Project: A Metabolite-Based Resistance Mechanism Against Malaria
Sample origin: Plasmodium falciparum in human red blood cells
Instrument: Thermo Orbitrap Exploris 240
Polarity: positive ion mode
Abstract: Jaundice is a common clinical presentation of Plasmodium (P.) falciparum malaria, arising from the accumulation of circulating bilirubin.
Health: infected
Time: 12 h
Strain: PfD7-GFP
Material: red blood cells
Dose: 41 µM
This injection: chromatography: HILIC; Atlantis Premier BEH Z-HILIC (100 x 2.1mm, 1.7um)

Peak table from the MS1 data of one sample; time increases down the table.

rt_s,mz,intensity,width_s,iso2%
1002,797.9997,4.8e5,14,-
1002,800.7876,4.2e5,8,-
1002,800.4194,4.2e5,23,-
1002,757.7022,4.1e5,14,-
1002,797.6839,4.0e5,19,-
1002,800.6828,4.0e5,16,-
1002,758.1004,4.0e5,11,-
1002,839.7749,3.9e5,7,-
1002,846.2189,3.8e5,15,-
1002,846.1631,3.8e5,17,-
1002,805.4231,3.7e5,15,-
1002,847.5495,3.6e5,11,-
1002,848.5519,3.4e5,15,-
1002,760.5992,3.1e5,14,-
1002,800.8945,3.0e5,8,-
1002,794.9461,3.0e5,6,-
1002,805.7371,2.8e5,7,-
1002,723.5254,2.6e5,7,-
1002,760.6989,2.3e5,8,-
1002,847.2721,2.3e5,8,-
1002,896.1708,2.3e5,9,-
1002,848.1062,2.2e5,8,-
1002,806.9453,2.1e5,7,-
1003,890.0578,5.3e5,8,-
1003,799.6308,5.0e5,16,-
1003,840.1643,4.9e5,15,-
1003,798.6312,4.5e5,16,-
1003,337.9690,4.2e5,7,-
1003,892.4691,4.2e5,13,-
1003,801.9453,4.1e5,4,-
1003,848.8301,4.0e5,8,-
1003,759.7507,3.9e5,20,-
1003,796.0517,3.6e5,34,-
1003,888.6440,3.5e5,8,-
1003,850.1667,3.4e5,20,-
1003,839.5537,3.2e5,37,-
1003,887.5257,3.1e5,15,-
1003,839.3312,3.1e5,19,-
1003,800.9469,2.6e5,11,-
1003,800.8409,2.5e5,13,-
1003,192.0616,2.5e5,7,-
1003,895.9360,2.4e5,15,-
1003,804.3136,2.2e5,9,-
1003,309.9741,1.9e5,6,-
1003,146.0297,1.7e5,5,-
1004,893.6437,4.4e5,9,-
1004,890.1156,4.3e5,7,-
1004,800.5765,4.2e5,16,-
1004,888.9378,3.9e5,13,-
1004,802.9958,3.4e5,13,-
1004,803.7331,3.1e5,13,-
1004,845.2196,3.0e5,18,-
1004,847.4393,2.6e5,12,-
1004,843.0539,2.6e5,14,-
1004,801.8402,2.5e5,11,-
1004,722.2866,2.5e5,19,-
1004,803.4715,2.4e5,6,-
1004,898.7588,2.4e5,13,-
1004,887.8798,2.4e5,23,-
1004,887.1141,2.3e5,8,-
1004,721.4300,2.3e5,7,-
1004,851.3859,2.3e5,7,-
1004,836.8296,1.5e5,14,-
1005,844.9969,4.7e5,11,-
1005,891.7046,4.5e5,22,-
1005,893.5261,4.2e5,17,-
1005,842.9439,4.0e5,10,-
1005,758.7010,3.9e5,16,-
1005,758.6001,3.8e5,26,-
1005,846.3286,3.0e5,12,-
1005,847.0512,2.9e5,10,-
1005,897.3484,2.4e5,11,-
1005,761.8498,2.2e5,7,-
1006,894.8799,5.0e5,5,-
1006,894.6427,4.8e5,13,-
1006,847.6634,4.4e5,11,-
1006,891.6465,3.8e5,9,-
1006,895.7592,3.8e5,10,-
1006,228.1954,3.8e5,175,-
1006,798.6831,3.6e5,20,-
1006,758.1500,3.5e5,10,-
1006,848.9416,3.2e5,14,-
1006,804.4706,3.2e5,6,-
1006,840.8897,3.1e5,9,-
1006,889.4673,2.9e5,17,-
1006,802.9440,2.7e5,7,-
1006,845.2743,2.7e5,9,-
1006,839.2192,2.6e5,6,-
1006,848.8862,2.6e5,12,-
1006,857.1666,2.1e5,7,-
1006,851.2159,2.0e5,12,-
1006,754.3978,1.7e5,16,-
1007,891.3529,5.1e5,12,-
1007,799.6839,4.4e5,15,-
1007,839.0540,3.7e5,20,-
1007,798.7361,3.1e5,15,-
1007,846.2748,3.0e5,22,-
1007,846.9969,3.0e5,10,-
1007,837.3319,2.8e5,18,-
1007,887.3488,2.6e5,35,-
1007,805.7901,2.6e5,11,-
1007,845.3848,2.6e5,7,-
1007,802.8374,2.1e5,12,-
1007,846.6093,2.1e5,12,-
1008,759.6520,4.8e5,18,-
1008,844.1073,4.1e5,29,-
1008,891.4698,3.5e5,7,-
1008,889.5263,3.4e5,19,-
1008,801.7337,3.3e5,22,-
1008,893.8787,3.2e5,7,-
1008,803.3650,2.2e5,25,-
1008,895.3463,1.7e5,9,-
1008,188.1278,1.6e5,43,-
1008,98.9745,1.4e5,6,-
1009,892.6451,3.4e5,8,-
1009,805.4746,2.8e5,13,-
1009,843.3290,2.6e5,4,-
1009,796.5788,2.6e5,11,-
1009,848.1633,2.6e5,8,-
1009,843.1100,2.5e5,25,-
1009,897.8770,2.2e5,4,-
1009,801.8914,1.9e5,8,-
1009,850.5585,1.7e5,6,-
1010,797.6319,3.8e5,17,-
1010,888.9981,3.0e5,15,-
1010,794.2083,2.8e5,41,-
1010,846.7712,2.6e5,9,-
1010,837.2182,2.4e5,16,-
1010,797.7892,2.2e5,6,-
1010,888.8206,2.0e5,13,-
1011,888.3504,3.3e5,38,-
1011,844.0530,3.2e5,9,-
1011,892.5865,2.7e5,19,-
1011,795.9474,2.1e5,11,-
1012,795.9994,3.6e5,25,-
1012,840.7219,3.3e5,29,-
1012,779.4273,2.6e5,7,-
1012,887.2315,2.1e5,9,-
1012,894.1721,2.0e5,4,-
1012,803.6811,1.8e5,8,-
1012,792.2087,1.6e5,9,-
1012,848.2719,1.4e5,6,-
1013,799.8402,3.6e5,7,-
1013,892.8793,2.8e5,10,-
1013,723.3351,2.6e5,33,-
1013,794.9458,2.4e5,18,-
1013,896.6424,2.0e5,8,-
1013,889.1130,1.3e5,6,-
1013,839.3871,2.6e5,15,-
1013,887.4060,2.4e5,7,-
1013,793.9452,2.4e5,7,-
1013,858.3375,2.4e5,8,-
1014,800.1025,5.1e5,5,-
1014,839.8319,2.8e5,20,-
1014,893.7015,2.5e5,15,-
1014,760.1472,2.0e5,7,-
1014,896.5242,1.9e5,8,-
1015,805.7397,3.7e5,9,-
1015,797.8949,3.2e5,13,-
1015,794.0508,2.4e5,6,-
1015,890.1161,2.3e5,29,-
1015,802.3662,2.1e5,7,-
1015,795.4732,2.1e5,4,-
1015,845.8273,1.9e5,12,-
1016,723.2398,3.6e5,6,-
1016,757.7018,2.5e5,34,-
1016,802.2595,2.2e5,19,-
1016,839.7217,2.0e5,16,-
1016,850.1123,1.9e5,6,-
1016,802.5247,1.7e5,16,-
1016,890.2353,1.7e5,8,-
1016,754.8977,1.4e5,6,-
1016,756.1995,1.4e5,12,-
1016,896.0535,1.2e5,5,-
1017,800.1549,5.3e5,6,-
1017,844.6076,4.9e5,14,-
1017,721.4786,4.3e5,8,-
1017,796.0524,3.9e5,22,-
1017,759.1510,3.0e5,12,-
1017,837.2747,2.6e5,9,-
1017,858.3934,2.5e5,20,-
1018,889.7630,4.4e5,38,-
1018,805.6344,4.2e5,17,-
1018,721.0485,4.0e5,11,-
1018,837.1642,2.3e5,12,-
1018,765.4039,2.1e5,5,-
1018,885.8540,1.9e5,17,-
1018,760.2476,1.7e5,6,-
1019,894.0543,4.6e5,15,-
1019,794.5788,3.4e5,19,-
1019,799.0520,3.2e5,23,-
1019,800.0501,3.1e5,31,-
1019,846.7185,2.6e5,11,-
1019,64.0156,2.5e5,52,-
1019,894.2896,2.0e5,24,-
1019,892.4702,1.9e5,10,-
1019,813.2676,1.8e5,27,-
1019,805.4231,1.7e5,8,-
1019,723.5253,1.7e5,7,-
1020,891.5862,3.8e5,6,-
